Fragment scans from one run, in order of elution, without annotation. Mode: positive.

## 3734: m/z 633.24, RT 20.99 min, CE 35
strong (>30%): 615.19
medium (5-30%): 191.30 208.95 230.98 388.98 406.93 424.80 439.01 457.07 491.56 553.97 566.56 573.48 579.05 581.62 593.94 597.14 610.95 612.43 617.81 620.89
weak (<5%): 248.44 393.19 421.41 435.76 447.04 451.86 504.17 547.19 547.99 589.41 601.47 602.41 604.11 613.14 623.15

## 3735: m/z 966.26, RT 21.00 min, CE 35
strong (>30%): 799.56 934.00 953.28
medium (5-30%): 473.48 628.22 662.16 733.56 742.26 747.47 749.77 786.13

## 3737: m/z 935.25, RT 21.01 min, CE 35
strong (>30%): 309.19 332.91 655.45 899.54 902.84 905.90 917.27
medium (5-30%): 375.05 381.13 447.00 596.93

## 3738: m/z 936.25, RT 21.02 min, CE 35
strong (>30%): 374.96 628.27 678.39 735.30 771.65 855.38 903.09 918.25
medium (5-30%): 299.33 309.19 309.94 345.90 375.82 414.79 441.25 466.22 484.74 565.14 586.96 603.50 628.99 737.29 760.60 811.21 832.34 894.77 899.90

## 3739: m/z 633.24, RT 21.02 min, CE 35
strong (>30%): 191.19 597.09 615.15
medium (5-30%): 209.16 258.92 388.89 407.07 412.74 421.15 424.47 425.12 436.40 478.81 489.24 516.37 542.56 574.10 589.40 599.54 610.94 621.10
weak (<5%): 217.44 285.04 360.64 366.38 367.72 395.49 418.82 422.98 429.40 435.08 439.51 448.21 514.53 523.86 619.51

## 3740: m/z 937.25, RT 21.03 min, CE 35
strong (>30%): 535.01 706.54 855.56 919.33
medium (5-30%): 466.17 470.65 476.18 495.98 536.29 631.20 905.35 920.37

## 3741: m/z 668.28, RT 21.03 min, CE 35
strong (>30%): 632.08 632.70
medium (5-30%): 191.41 406.58 424.64 492.39 608.18 615.03 633.43 650.08
weak (<5%): 209.13 223.36 229.05 230.79 389.13 402.31 405.21 411.15 481.33 484.93 491.42 494.47 549.10 554.88 597.31 624.07 630.49 648.56 654.18

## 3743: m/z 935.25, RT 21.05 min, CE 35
strong (>30%): 551.50 629.51 773.32 793.43 829.13
medium (5-30%): 375.27 757.60

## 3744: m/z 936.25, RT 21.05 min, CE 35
strong (>30%): 466.12 572.88 657.22 819.11 854.08 892.12 900.03 907.03
medium (5-30%): 286.12 344.98 375.32 376.20 489.34 607.05 708.46 739.06 799.81 903.25
weak (<5%): 716.56

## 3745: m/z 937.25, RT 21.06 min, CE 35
strong (>30%): 829.74 904.64 921.16
medium (5-30%): 585.36 756.57 761.14 780.81 886.31 899.80
weak (<5%): 632.40 788.06 816.18

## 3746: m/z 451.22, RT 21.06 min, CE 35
strong (>30%): 235.17 275.19 407.43 414.98 432.90 433.60 436.20 442.68
medium (5-30%): 174.96 193.29 239.17 253.29 266.92 273.09 288.96 294.10 331.05 333.09 336.46 339.33 348.04 354.07 354.91 370.22 375.96 383.84 387.10 390.77 391.99 393.44 409.29 411.37 413.45 434.69 437.17 441.72

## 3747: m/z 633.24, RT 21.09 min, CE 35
strong (>30%): 191.22 597.41 615.11
medium (5-30%): 209.39 304.89 309.11 333.05 382.10 403.32 411.31 424.58 429.00 439.04 440.54 450.06 457.11 457.79 460.98 473.53 480.39 494.43 516.77 523.32 535.58 537.23 551.68 576.53 579.74 588.20 589.39 592.73 600.95 609.47 613.68 619.26 621.35

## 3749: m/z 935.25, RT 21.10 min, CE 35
strong (>30%): 524.08 773.16 876.88 907.21
medium (5-30%): 333.22 725.65 728.38 742.38 835.48 859.76 911.39 917.41

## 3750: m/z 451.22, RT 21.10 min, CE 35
strong (>30%): 223.62 269.72 278.21 286.80 289.11 346.99 361.06 363.07 392.95 433.03 438.52 442.16
medium (5-30%): 153.40 173.30 189.16 193.50 213.28 268.05 271.47 317.19 334.00 342.77 345.08 354.22 376.21 387.06 389.08 390.18 391.58 406.24 407.37 409.59 415.23 423.39 435.91 437.03

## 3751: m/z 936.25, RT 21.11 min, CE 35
strong (>30%): 375.53 382.97 465.28 574.49 804.19 849.11 862.02 918.32
medium (5-30%): 285.23 647.32

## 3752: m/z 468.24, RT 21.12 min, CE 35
strong (>30%): 289.09
medium (5-30%): 253.18 450.21 450.90
weak (<5%): 235.24 270.90 337.22 338.24 339.26 426.05 448.82 449.55 451.65 452.71 459.64

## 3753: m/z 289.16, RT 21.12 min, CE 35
strong (>30%): 253.02 270.94
medium (5-30%): 235.11

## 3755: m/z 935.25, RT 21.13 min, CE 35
strong (>30%): 886.92 896.80 903.56 920.12
medium (5-30%): 389.57 392.95 594.24 717.03 757.24 773.15 803.27 805.41 827.94
weak (<5%): 529.45

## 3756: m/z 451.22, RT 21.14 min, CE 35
strong (>30%): 149.25 152.28 283.22 285.89 289.24 296.17 302.10 322.27 325.33 361.32 362.42 363.13 363.78 369.48 371.23 393.32 404.89 406.30 407.33 409.29 414.98 432.49 433.20 434.22 435.42 436.93
medium (5-30%): 148.45 187.98 252.15 256.27 271.07 280.32 287.46 353.31 357.35 442.31

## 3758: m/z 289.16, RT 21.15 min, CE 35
strong (>30%): 253.08 270.97
medium (5-30%): 235.19

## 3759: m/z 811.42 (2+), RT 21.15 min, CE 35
strong (>30%): 680.25 736.88
medium (5-30%): 666.50 680.93 722.98 788.31 793.65 1066.51 1164.50 1165.50 1222.53
weak (<5%): 671.64 728.00 728.81 737.91 788.99 994.51 995.53 1065.42 1166.55 1221.65

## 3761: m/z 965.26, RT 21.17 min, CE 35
strong (>30%): 876.45 931.31 933.63 934.59 947.40
medium (5-30%): 627.22

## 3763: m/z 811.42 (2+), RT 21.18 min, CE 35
strong (>30%): 680.18 736.78 737.45
medium (5-30%): 666.35 680.98 722.96 727.90 788.56 793.66 1065.38 1066.43 1164.55 1165.57 1166.64 1222.60
weak (<5%): 308.15 538.30 671.22 728.73 781.44 994.60 995.28 1067.62 1221.79 1223.50

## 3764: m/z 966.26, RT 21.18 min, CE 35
strong (>30%): 659.44 803.98 834.62 848.94 863.02 910.39 934.16 934.79 948.72
medium (5-30%): 509.30 591.98 754.26 915.91

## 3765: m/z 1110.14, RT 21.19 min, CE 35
strong (>30%): 436.21 975.34 1023.55 1038.16 1052.53 1092.37
medium (5-30%): 741.29 743.62 840.71 850.45 864.35 973.87 990.27 1064.85 1078.47 1082.88

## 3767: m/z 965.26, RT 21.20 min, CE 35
strong (>30%): 564.64 863.00 932.57 946.96 947.61
medium (5-30%): 756.72

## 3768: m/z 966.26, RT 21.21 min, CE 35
strong (>30%): 376.05 442.45 448.87 485.99 709.46 710.17 746.07 804.08 868.44 930.29 948.32
medium (5-30%): 322.41 661.36 723.42 934.26

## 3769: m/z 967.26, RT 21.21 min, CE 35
strong (>30%): 636.53 805.29 886.79 935.40 946.98 949.23
medium (5-30%): 443.24 445.17 755.28

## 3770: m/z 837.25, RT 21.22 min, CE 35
strong (>30%): 502.07 671.18
medium (5-30%): 323.14 325.12 339.04 419.32 421.28 433.24 447.33 541.12 559.33 605.19 607.23 709.01 717.01 753.42 754.78 762.16 771.31 782.88 792.88 819.02
weak (<5%): 291.12 311.42 320.68 321.34 363.36 449.27 489.26 504.99 506.96 525.33 535.18 596.11 625.27 806.72

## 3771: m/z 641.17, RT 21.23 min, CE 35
strong (>30%): 317.10
medium (5-30%): 429.21 465.14 478.97 502.17 608.97 613.18 623.37
weak (<5%): 302.13 359.09 448.20 461.04 463.16 463.95

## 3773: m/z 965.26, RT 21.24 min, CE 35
strong (>30%): 827.58
medium (5-30%): 802.76

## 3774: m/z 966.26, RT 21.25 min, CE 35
strong (>30%): 354.87 628.20 788.34 797.07 809.72 886.12 892.89 916.17 948.26
medium (5-30%): 339.26 340.16 342.21 375.84 395.69 416.97 449.91 465.17 466.22 478.36 639.98 643.31 665.16 693.41 698.18 845.96 851.71 904.04 934.26

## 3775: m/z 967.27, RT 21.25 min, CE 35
strong (>30%): 466.51 623.12 863.04 911.95 949.35
medium (5-30%): 455.08 763.51 818.69 916.37

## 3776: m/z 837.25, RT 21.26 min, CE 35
strong (>30%): 671.19
medium (5-30%): 323.20 339.00 347.14 498.11 502.11 605.07 664.01 674.96 708.98 771.14 802.15 819.38
weak (<5%): 311.12 325.13 332.95 365.17 401.48 498.81 524.06 553.23 559.12 596.25 694.89 784.07

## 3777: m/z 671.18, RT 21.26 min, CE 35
strong (>30%): 347.12
medium (5-30%): 508.98
weak (<5%): 332.04

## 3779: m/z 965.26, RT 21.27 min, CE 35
strong (>30%): 675.13 807.28

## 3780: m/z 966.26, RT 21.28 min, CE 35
strong (>30%): 466.16 521.47 635.23 903.62 933.62 934.40
medium (5-30%): 331.32 333.27 339.04 345.28 355.16 365.63 509.15 620.38 628.44 695.79 921.71 948.33

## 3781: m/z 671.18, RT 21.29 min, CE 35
strong (>30%): 347.07
medium (5-30%): 508.94
weak (<5%): 332.17

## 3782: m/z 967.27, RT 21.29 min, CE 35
strong (>30%): 333.99 375.20 376.21 574.28 687.92 787.00 805.44
medium (5-30%): 497.11 623.12

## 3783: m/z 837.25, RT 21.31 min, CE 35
strong (>30%): 671.17
medium (5-30%): 339.14 432.20 498.08 502.17 605.19 664.11 674.98 708.99 771.00
weak (<5%): 320.97 347.16 355.11 421.44 489.19 596.05 662.18

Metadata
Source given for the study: Spinacia oleracea
MS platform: LTQ-FT (Thermo Fisher Scientific)
Run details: organism: Spinacia oleracea; tissue: leaf; cultivar: Wasesaradaakari
Dataset: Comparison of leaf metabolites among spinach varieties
